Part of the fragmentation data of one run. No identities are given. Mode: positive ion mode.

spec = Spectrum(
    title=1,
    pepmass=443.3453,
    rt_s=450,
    ms2=[(177.0333, 1), (179.0724, 3), (180.9940, 1), (259.0406, 3), (277.0499, 1), (287.1086, 1), (315.1043, 4), (333.1158, 3), (343.1742, 1), (371.1691, 1), (389.1801, 5), (390.1823, 1), (443.3453, 100)]
)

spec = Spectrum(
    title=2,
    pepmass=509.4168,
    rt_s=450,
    ms2=[(71.0877, 6), (85.1035, 17), (89.0622, 78), (90.0654, 5), (111.1189, 5), (117.0927, 5), (133.0895, 100), (177.1170, 33), (180.9944, 6), (183.2171, 9), (274.1899, 5), (283.1813, 5), (296.2006, 48), (296.7025, 17), (327.2082, 12), (385.1031, 11), (441.1653, 12), (507.3209, 9)]
)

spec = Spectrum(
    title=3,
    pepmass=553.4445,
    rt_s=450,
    ms2=[(71.0883, 8), (83.0874, 5), (85.1033, 17), (89.0618, 85), (113.1371, 9), (117.0946, 6), (127.1540, 5), (133.0892, 100), (134.0934, 12), (177.1167, 49), (180.9934, 8), (183.2145, 12), (221.1440, 7), (340.2288, 29), (340.7259, 9), (371.2426, 10), (384.2578, 5), (509.4146, 6)]
)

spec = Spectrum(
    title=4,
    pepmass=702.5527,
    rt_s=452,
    ms2=[(85.1038, 11), (89.0617, 52), (113.1343, 6), (117.0935, 11), (127.1521, 7), (133.0890, 100), (134.0931, 7), (177.1166, 60), (183.2154, 24), (221.1427, 13), (227.2446, 8), (265.1691, 8), (271.2684, 12), (315.2986, 10), (503.3176, 11), (685.5263, 25), (686.5329, 8), (702.5523, 43)]
)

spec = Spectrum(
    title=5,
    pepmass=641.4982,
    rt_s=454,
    ms2=[(71.0882, 5), (85.1035, 15), (87.0466, 7), (89.0622, 67), (113.1336, 7), (117.0934, 6), (127.1511, 6), (133.0896, 100), (177.1169, 54), (178.1223, 6), (183.2147, 18), (221.1436, 7), (271.2679, 5), (325.2068, 39), (326.2121, 12), (337.1137, 27), (459.2883, 7), (638.4310, 5)]
)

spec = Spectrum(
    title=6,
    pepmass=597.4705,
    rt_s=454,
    ms2=[(71.0874, 11), (85.1042, 18), (87.0463, 6), (89.0618, 89), (113.1360, 10), (117.0942, 11), (127.1502, 6), (133.0892, 100), (134.0932, 10), (177.1160, 43), (183.2164, 15), (221.1443, 9), (371.2299, 8), (375.1501, 22), (415.2636, 6), (473.2240, 12), (474.2283, 6), (595.2642, 77)]
)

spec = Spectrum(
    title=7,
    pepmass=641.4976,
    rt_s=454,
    ms2=[(85.1026, 14), (89.0617, 57), (113.1348, 8), (117.0933, 8), (127.1517, 8), (133.0891, 100), (134.0925, 8), (149.0636, 5), (177.1168, 44), (183.2167, 13), (221.1426, 9), (325.2051, 52), (326.2088, 9), (337.1127, 42), (338.1152, 11), (575.4271, 6), (638.4383, 8), (639.4110, 6)]
)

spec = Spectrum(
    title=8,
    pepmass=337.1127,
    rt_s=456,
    ms2=[(105.0329, 7), (205.0976, 4), (207.0567, 7), (215.0233, 5), (233.0793, 5), (251.0854, 10), (277.1044, 5), (285.0685, 4), (337.1125, 100)]
)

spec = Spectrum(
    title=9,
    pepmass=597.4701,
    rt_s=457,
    ms2=[(71.0876, 9), (85.1033, 9), (87.0456, 5), (89.0628, 47), (133.0898, 89), (134.0896, 5), (177.1171, 35), (183.2164, 15), (227.2401, 6), (261.1141, 5), (375.1510, 33), (407.0624, 6), (473.2274, 22), (548.3647, 6), (563.3345, 5), (594.4009, 9), (595.2639, 100), (595.3657, 8)]
)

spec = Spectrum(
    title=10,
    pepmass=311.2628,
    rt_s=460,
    ms2=[(105.0356, 40), (149.0626, 100), (311.2623, 41)]
)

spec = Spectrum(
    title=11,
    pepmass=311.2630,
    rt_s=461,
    ms2=[(77.0410, 3), (83.0889, 4), (93.0693, 4), (95.0888, 3), (105.0363, 36), (149.0631, 100), (215.0313, 4), (311.2646, 13)]
)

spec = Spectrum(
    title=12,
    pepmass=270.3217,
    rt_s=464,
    ms2=[(71.0876, 10), (85.1015, 3), (270.3216, 100)]
)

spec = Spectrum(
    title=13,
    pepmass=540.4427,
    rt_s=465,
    ms2=[(84.0847, 2), (89.0616, 6), (102.0940, 9), (123.1189, 14), (133.0890, 8), (177.1181, 5), (283.2700, 30), (284.2741, 6), (300.2949, 4), (340.3287, 100), (341.3324, 24), (342.3358, 3), (366.3429, 5), (523.4318, 2), (537.3794, 3), (540.4380, 21)]
)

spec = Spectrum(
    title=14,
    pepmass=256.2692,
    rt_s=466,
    ms2=[(88.0780, 10), (102.0926, 7), (105.0342, 1), (116.1095, 1), (130.1268, 4), (144.1423, 3), (256.2691, 100)]
)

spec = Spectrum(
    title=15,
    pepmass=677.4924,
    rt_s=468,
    ms2=[(337.1112, 26), (338.1126, 6), (365.1432, 61), (366.1478, 10), (367.1521, 1), (631.3953, 1), (677.4940, 100)]
)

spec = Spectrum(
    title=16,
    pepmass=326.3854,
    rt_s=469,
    ms2=[(184.2110, 2), (186.2258, 20), (187.2294, 3), (326.3852, 100)]
)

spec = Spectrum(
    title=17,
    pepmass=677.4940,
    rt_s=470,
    ms2=[(337.1121, 46), (338.1129, 7), (365.1432, 100), (366.1472, 19), (675.4588, 2), (677.4937, 96)]
)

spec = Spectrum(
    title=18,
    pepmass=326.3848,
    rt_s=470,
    ms2=[(184.2098, 3), (186.2255, 22), (187.2295, 3), (326.3848, 100)]
)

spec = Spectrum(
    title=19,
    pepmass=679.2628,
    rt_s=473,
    ms2=[(337.1109, 42), (338.1161, 9), (365.1435, 100), (366.1451, 20), (367.1501, 4), (677.4944, 35)]
)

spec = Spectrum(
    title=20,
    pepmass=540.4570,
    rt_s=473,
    ms2=[(89.0620, 75), (133.0874, 100), (149.0624, 21), (177.1184, 47), (327.2113, 54), (523.4318, 23)]
)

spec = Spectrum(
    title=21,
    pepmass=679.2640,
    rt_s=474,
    ms2=[(337.1108, 46), (338.1157, 11), (365.1433, 100), (366.1471, 23), (367.1476, 3), (677.4931, 53)]
)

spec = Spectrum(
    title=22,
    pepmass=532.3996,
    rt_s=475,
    ms2=[(117.0919, 13), (133.1082, 11), (233.1205, 15), (321.2440, 10), (529.3734, 36), (532.4005, 100)]
)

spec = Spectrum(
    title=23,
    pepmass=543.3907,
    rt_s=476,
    ms2=[(89.0622, 40), (117.0945, 16), (133.0881, 22), (173.1354, 19), (175.1368, 31), (177.1163, 15), (227.1297, 23), (233.0813, 14), (337.1110, 100), (389.2483, 23), (447.3029, 37), (505.3399, 14), (541.3773, 36), (543.3938, 16)]
)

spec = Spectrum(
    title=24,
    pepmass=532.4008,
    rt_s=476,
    ms2=[(87.0457, 33), (115.0778, 14), (175.1364, 21), (233.1174, 19), (529.3748, 37), (530.3758, 22), (532.3949, 100)]
)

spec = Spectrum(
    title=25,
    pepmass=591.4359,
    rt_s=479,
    ms2=[(411.3697, 100), (412.3732, 30), (413.3755, 5), (429.3808, 4), (589.4398, 34), (591.4363, 2)]
)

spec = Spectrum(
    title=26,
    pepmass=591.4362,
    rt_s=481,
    ms2=[(411.2969, 2), (411.3692, 100), (412.3724, 31), (413.3770, 5), (429.3792, 4), (589.4372, 26)]
)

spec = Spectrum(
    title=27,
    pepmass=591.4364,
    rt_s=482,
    ms2=[(411.3701, 48), (412.3714, 15), (413.3767, 2), (429.3825, 3), (589.4384, 100), (591.4442, 7)]
)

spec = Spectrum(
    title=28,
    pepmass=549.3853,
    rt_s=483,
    ms2=[(233.0836, 4), (337.1110, 14), (338.1107, 3), (545.4074, 2), (546.4158, 35), (547.3684, 12), (547.4169, 10), (549.3856, 100)]
)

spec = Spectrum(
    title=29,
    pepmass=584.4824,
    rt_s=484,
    ms2=[(89.0613, 77), (133.0897, 100), (177.1173, 46), (197.2289, 15), (267.1624, 25), (268.1669, 15), (337.1121, 13), (371.2307, 13), (395.2138, 13), (567.4610, 25), (568.4563, 17), (581.4013, 14), (584.4756, 19)]
)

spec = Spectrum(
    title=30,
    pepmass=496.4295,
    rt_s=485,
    ms2=[(89.0630, 31), (111.1201, 13), (133.0884, 49), (177.1182, 13), (283.1807, 18), (365.1994, 27), (385.1533, 19), (393.1945, 14), (441.2156, 100), (442.2113, 13), (493.3431, 26), (494.3456, 23), (494.5753, 46)]
)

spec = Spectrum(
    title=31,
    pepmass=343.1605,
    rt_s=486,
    ms2=[(105.0353, 100), (106.0387, 5), (163.0788, 78), (164.0832, 12)]
)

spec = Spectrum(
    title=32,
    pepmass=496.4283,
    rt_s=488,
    ms2=[(89.0620, 43), (133.0884, 82), (177.1100, 45), (365.2006, 74), (393.1947, 39), (441.2171, 59), (480.4166, 32), (493.3389, 86), (494.5732, 100)]
)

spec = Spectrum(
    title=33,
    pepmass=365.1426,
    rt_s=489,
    ms2=[(89.0615, 3), (105.0369, 5), (163.0775, 5), (243.1051, 5), (365.1429, 100)]
)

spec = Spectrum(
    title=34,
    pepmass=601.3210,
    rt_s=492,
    ms2=[(177.0312, 2), (179.0715, 10), (259.0391, 12), (315.1031, 32), (316.1075, 4), (365.1411, 3), (443.1908, 3), (471.1819, 8), (472.1896, 3), (499.2505, 9), (500.2572, 2), (501.2638, 4), (527.2477, 13), (528.2499, 4), (545.2571, 15), (546.2622, 5), (599.4307, 3), (601.3213, 100)]
)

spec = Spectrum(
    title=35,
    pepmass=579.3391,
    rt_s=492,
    ms2=[(152.9972, 6), (162.9817, 7), (180.9931, 42), (199.0059, 8), (216.9931, 6), (219.0096, 7), (235.0043, 37), (237.0570, 10), (244.9884, 19), (263.0000, 100), (264.0031, 7), (275.0712, 4), (281.0121, 4), (291.0691, 4), (319.0625, 15), (375.1276, 5), (393.1371, 8), (449.2032, 7)]
)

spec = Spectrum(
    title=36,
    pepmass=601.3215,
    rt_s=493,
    ms2=[(177.0319, 3), (179.0714, 15), (259.0387, 15), (315.1021, 40), (316.1060, 5), (427.1952, 2), (443.1877, 4), (445.2015, 2), (471.1828, 10), (472.1850, 3), (499.2506, 10), (500.2559, 3), (501.2677, 5), (527.2464, 16), (528.2494, 4), (545.2575, 16), (546.2607, 4), (601.3208, 100)]
)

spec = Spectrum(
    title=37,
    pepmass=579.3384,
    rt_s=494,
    ms2=[(152.9978, 7), (162.9825, 7), (180.9931, 49), (199.0043, 8), (216.9938, 8), (219.0092, 9), (235.0047, 36), (237.0573, 10), (244.9886, 19), (262.9999, 100), (264.0033, 9), (281.0107, 4), (291.0670, 4), (293.1185, 4), (319.0634, 15), (375.1256, 5), (393.1378, 6), (449.2028, 7)]
)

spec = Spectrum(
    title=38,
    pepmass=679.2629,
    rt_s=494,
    ms2=[(337.1110, 45), (338.1152, 9), (365.1417, 100), (366.1467, 21), (677.4865, 2)]
)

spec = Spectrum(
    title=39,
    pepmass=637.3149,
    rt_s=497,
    ms2=[(147.1195, 8), (239.0503, 4), (295.1148, 2), (337.0291, 24), (338.0325, 3), (393.0923, 34), (394.0950, 6), (469.1228, 5), (525.1876, 29), (526.1926, 8), (581.2513, 100), (582.2549, 32), (583.2562, 6), (637.3156, 39)]
)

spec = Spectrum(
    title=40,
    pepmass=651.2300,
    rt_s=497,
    ms2=[(337.0304, 2), (337.1100, 100), (338.1135, 19), (339.1195, 2), (393.0943, 2), (525.1873, 3), (581.2522, 11), (582.2537, 2), (637.3121, 9)]
)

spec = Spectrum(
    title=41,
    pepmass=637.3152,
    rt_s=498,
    ms2=[(147.1196, 9), (239.0502, 4), (295.1146, 2), (337.0289, 30), (338.0316, 4), (393.0927, 38), (394.0968, 6), (469.1243, 6), (525.1874, 34), (526.1910, 9), (581.2520, 100), (582.2546, 33), (583.2560, 6), (637.3154, 39)]
)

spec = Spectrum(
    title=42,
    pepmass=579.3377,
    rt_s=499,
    ms2=[(162.9824, 8), (180.9939, 43), (199.0041, 16), (216.9896, 9), (219.0066, 7), (235.0042, 34), (237.0580, 7), (244.9901, 18), (263.0001, 100), (267.1643, 7), (291.0722, 8), (319.0616, 16), (337.0784, 6), (337.1084, 17), (338.1067, 9), (449.1986, 10), (576.4185, 29), (577.4152, 32)]
)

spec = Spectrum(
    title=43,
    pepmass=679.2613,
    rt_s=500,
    ms2=[(337.1107, 40), (338.1150, 8), (365.1417, 100), (366.1444, 20), (367.1488, 3), (581.2527, 5), (637.3183, 2)]
)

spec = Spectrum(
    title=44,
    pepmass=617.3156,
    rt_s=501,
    ms2=[(179.0704, 10), (259.0393, 8), (269.1418, 23), (275.0358, 9), (315.1011, 28), (351.9601, 7), (389.1765, 8), (393.9770, 17), (413.9826, 12), (415.9813, 12), (455.9970, 14), (476.0013, 14), (477.9980, 34), (540.0137, 100), (558.0236, 39), (561.2504, 11), (615.4339, 10), (617.3149, 93)]
)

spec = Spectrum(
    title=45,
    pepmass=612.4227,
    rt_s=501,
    ms2=[(117.0937, 4), (133.0881, 2), (175.1374, 2), (180.9921, 2), (196.9895, 2), (245.1025, 2), (269.1461, 4), (283.2662, 4), (315.1022, 3), (317.1759, 3), (337.1122, 2), (389.1724, 2), (447.3109, 1), (609.3469, 4), (609.4097, 3), (610.3548, 3), (610.4340, 1), (612.4242, 100)]
)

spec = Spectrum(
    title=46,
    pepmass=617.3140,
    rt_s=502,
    ms2=[(179.0707, 12), (259.0401, 11), (269.1395, 24), (315.1007, 35), (331.9597, 10), (389.1758, 11), (393.9764, 13), (413.9835, 11), (415.9768, 13), (455.9968, 16), (476.0002, 19), (477.9974, 35), (540.0150, 100), (543.2451, 9), (558.0261, 26), (613.9273, 10), (615.4439, 8), (617.3147, 99)]
)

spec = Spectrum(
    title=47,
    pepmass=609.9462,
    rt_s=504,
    ms2=[(117.0919, 100), (163.0787, 49), (175.1410, 73), (180.9945, 68), (313.2113, 49), (337.1085, 74), (389.2537, 54), (505.3525, 47), (563.3849, 41), (606.9121, 41), (607.4187, 96), (608.4057, 74)]
)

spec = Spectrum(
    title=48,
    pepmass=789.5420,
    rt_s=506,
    ms2=[(184.0759, 11), (309.2845, 5), (310.2808, 3), (311.2963, 2), (337.1137, 6), (338.1125, 2), (365.1391, 2), (445.2397, 3), (475.3266, 4), (476.3314, 2), (477.3397, 1), (551.3239, 3), (787.4963, 3), (787.5283, 4), (789.5443, 100)]
)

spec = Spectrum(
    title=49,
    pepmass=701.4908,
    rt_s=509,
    ms2=[(117.0935, 2), (309.2845, 3), (310.2849, 2), (311.2908, 1), (337.1109, 1), (365.1442, 3), (407.0589, 1), (439.3909, 1), (659.3146, 1), (699.4656, 2), (701.4891, 100)]
)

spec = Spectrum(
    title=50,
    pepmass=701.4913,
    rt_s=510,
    ms2=[(81.0695, 4), (108.0893, 4), (117.0930, 3), (310.2826, 4), (337.1059, 6), (365.1441, 13), (698.4545, 4), (699.4714, 5), (701.4900, 100)]
)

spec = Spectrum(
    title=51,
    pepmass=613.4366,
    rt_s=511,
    ms2=[(309.2742, 1), (317.1778, 3), (337.1127, 1), (427.3641, 2), (610.3325, 1), (610.3687, 1), (611.4169, 22), (611.9159, 14), (613.4371, 100)]
)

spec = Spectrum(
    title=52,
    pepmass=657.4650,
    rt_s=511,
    ms2=[(105.0741, 2), (337.1089, 6), (338.1147, 3), (339.1157, 6), (340.1160, 3), (654.4286, 3), (655.4431, 5), (657.4619, 100)]
)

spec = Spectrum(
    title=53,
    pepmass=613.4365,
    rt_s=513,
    ms2=[(317.1758, 15), (337.1073, 6), (427.3640, 4), (610.3517, 3), (611.4146, 21), (611.9202, 17), (613.4358, 100)]
)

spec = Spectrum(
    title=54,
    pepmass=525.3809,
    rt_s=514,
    ms2=[(171.1212, 3), (203.1811, 5), (211.0983, 5), (218.1686, 2), (313.2747, 3), (522.3547, 4), (522.6064, 4), (523.2908, 3), (523.3691, 32), (523.6024, 3), (525.3826, 100)]
)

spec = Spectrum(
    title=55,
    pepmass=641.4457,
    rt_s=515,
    ms2=[(117.0932, 2), (157.1079, 1), (175.1366, 3), (305.1625, 2), (325.2049, 4), (337.1105, 7), (338.1083, 1), (365.1416, 1), (371.2462, 1), (389.2617, 1), (447.2968, 3), (505.3388, 2), (563.3713, 1), (638.4257, 1), (639.4118, 2), (641.4432, 100)]
)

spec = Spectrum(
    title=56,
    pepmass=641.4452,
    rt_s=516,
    ms2=[(99.0812, 1), (117.0903, 3), (175.1358, 2), (233.1825, 1), (297.2819, 1), (305.1604, 1), (313.2015, 1), (325.2019, 3), (337.1120, 4), (338.1173, 1), (371.2461, 1), (389.2525, 1), (447.3013, 2), (505.3404, 1), (563.3845, 1), (621.4249, 1), (638.4412, 1), (641.4446, 100)]
)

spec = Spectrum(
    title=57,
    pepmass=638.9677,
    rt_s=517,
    ms2=[(117.0935, 100), (157.1228, 30), (175.1345, 41), (186.1290, 32), (233.1836, 31), (313.2023, 38), (325.2037, 93), (337.1075, 72), (389.2609, 41), (447.2992, 45), (505.3409, 50), (563.3840, 32), (581.2474, 41), (621.4252, 36), (635.4257, 37), (635.4583, 37), (636.4755, 32), (637.4316, 58)]
)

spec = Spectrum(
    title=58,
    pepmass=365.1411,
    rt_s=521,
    ms2=[(105.0355, 4), (109.1044, 11), (365.1416, 100)]
)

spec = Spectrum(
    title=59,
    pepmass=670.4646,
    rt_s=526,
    ms2=[(117.0929, 2), (157.1079, 1), (175.1361, 2), (233.1725, 2), (365.1393, 1), (371.2459, 1), (389.2489, 2), (447.2966, 2), (563.3823, 2), (667.5165, 5), (668.4247, 1), (668.5170, 1), (670.4651, 100)]
)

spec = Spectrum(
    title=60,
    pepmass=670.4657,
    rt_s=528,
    ms2=[(115.0771, 1), (117.0921, 2), (157.1061, 2), (175.1365, 2), (233.1820, 1), (313.2015, 1), (331.2140, 1), (365.1447, 1), (389.2541, 2), (407.2120, 2), (445.2817, 1), (447.2985, 3), (505.3406, 2), (563.3857, 2), (621.4211, 1), (667.4466, 1), (667.5241, 2), (670.4662, 100)]
)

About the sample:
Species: Homo sapiens
Instrument: maXis
Preparation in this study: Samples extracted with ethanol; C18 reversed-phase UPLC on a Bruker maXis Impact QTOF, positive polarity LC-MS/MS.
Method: C18 RP-UPLC maXis Impact positive mode
Material: oral cavity swab
Clinical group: healthy late preterm infant
Tags: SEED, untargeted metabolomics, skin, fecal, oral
